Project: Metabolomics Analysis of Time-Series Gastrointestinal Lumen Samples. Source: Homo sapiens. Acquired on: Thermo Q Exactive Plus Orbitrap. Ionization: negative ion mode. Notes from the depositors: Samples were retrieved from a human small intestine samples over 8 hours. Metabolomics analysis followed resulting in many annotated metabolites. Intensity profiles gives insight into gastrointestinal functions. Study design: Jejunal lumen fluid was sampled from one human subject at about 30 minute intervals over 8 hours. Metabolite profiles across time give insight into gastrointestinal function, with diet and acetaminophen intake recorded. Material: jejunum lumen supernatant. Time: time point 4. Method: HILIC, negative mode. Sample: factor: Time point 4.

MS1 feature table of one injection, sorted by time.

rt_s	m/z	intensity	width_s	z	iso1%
410	509.274	2.8e5	2	1	29
410	511.290	2.8e5	2	1	21
410	96.968	1.4e5	2	-	-
410	142.024	1.1e5	3	-	-
410	288.907	9.4e4	2	-	-
410	187.036	6.4e5	3	1	5
410	286.911	1.3e5	2	-	-
410	80.973	1.2e5	1	-	-
410	212.926	8.4e4	2	-	-
411	236.928	1.2e5	5	-	-
411	82.970	9.0e4	1	-	-
411	300.192	2.0e5	3	1	14
411	336.169	1.2e5	3	-	-
411	330.918	8.6e4	4	1	26
412	72.942	2.9e5	4	-	-
412	334.176	1.1e5	2	-	-
412	136.890	2.9e5	9	-	-
412	132.922	1.3e5	3	-	-
412	135.893	1.3e5	8	-	-
412	198.953	1.1e5	3	-	-
412	480.295	1.1e5	4	1	24
412	191.815	1.0e5	4	-	-
413	80.973	4.8e5	3	-	-
413	82.970	2.4e5	3	-	-
413	329.126	1.9e5	4	1	17
413	82.953	1.8e5	2	-	-
413	254.066	1.6e5	4	1	15
413	115.919	1.5e5	12	-	-
413	172.956	1.4e5	4	-	-
413	314.643	9.0e4	3	2	37
414	221.029	5.0e5	3	1	9
414	100.932	4.2e5	6	-	-
414	71.012	2.0e5	4	-	-
414	190.034	1.8e5	4	-	-
414	286.911	1.5e5	2	-	-
414	194.904	1.2e5	6	-	-
414	209.933	1.1e5	2	-	-
414	210.930	5.9e5	2	-	-
414	155.864	5.3e5	4	-	-
414	70.944	3.1e5	5	-	-
414	149.044	2.2e5	3	-	-
414	82.953	2.1e5	4	-	-
414	265.132	2.0e5	3	1	10
414	96.968	1.3e5	4	-	-
414	288.907	1.1e5	2	-	-
414	191.055	1.0e5	8	-	-
414	212.926	1.0e5	2	-	-
414	157.861	9.7e4	4	-	-
414	154.867	9.5e4	4	-	-
415	132.866	6.6e5	3	-	-
415	334.116	5.1e5	2	1	11
415	166.834	4.3e5	2	-	-
415	298.140	3.6e5	2	1	17
415	161.841	3.4e5	4	-	-
415	343.043	2.3e5	4	1	17
415	96.921	2.0e5	4	-	-
415	289.056	2.0e5	4	-	-
415	159.844	1.9e5	3	1	13
415	87.007	1.6e5	5	-	-
415	168.831	1.4e5	3	-	-
415	170.832	1.3e5	8	-	-
415	503.191	1.2e5	2	1	22
415	368.106	1.2e5	6	1	16
415	567.315	8.4e4	2	1	47
415	100.932	3.9e5	2	-	-
415	256.821	3.1e5	4	-	-
415	258.818	2.8e5	4	1	16
415	219.844	2.7e5	5	-	-
415	381.048	2.6e5	2	1	16
415	253.826	2.5e5	4	-	-
415	221.841	1.9e5	5	-	-
415	495.222	1.9e5	2	1	26
415	261.812	1.8e5	4	-	-
415	169.832	1.5e5	4	-	-
415	167.835	1.4e5	4	-	-
415	213.878	1.4e5	6	-	-
415	370.153	1.1e5	2	-	-
415	119.906	1.1e5	4	-	-
415	163.896	8.3e4	3	-	-
415	261.891	2.2e5	5	-	-
415	299.865	1.3e5	5	-	-
415	525.269	1.2e5	2	1	25
415	334.176	1.0e5	2	-	-
415	364.187	9.9e4	2	-	-
415	117.999	9.4e4	3	-	-
415	330.202	9.4e4	3	-	-
416	205.838	6.7e5	2	-	-
416	207.835	6.4e5	2	-	-
416	221.902	4.9e5	4	-	-
416	448.160	3.5e5	2	1	24
416	209.833	2.2e5	2	-	-
416	177.912	1.8e5	4	-	-
416	125.871	1.3e5	3	-	-
416	116.002	1.1e5	3	-	-
416	152.882	1.0e5	4	-	-
416	123.900	9.9e4	9	-	-
416	393.190	9.1e4	2	-	-
416	193.814	4.0e5	3	-	-
416	174.838	2.4e5	3	-	-
416	172.841	2.3e5	3	-	-
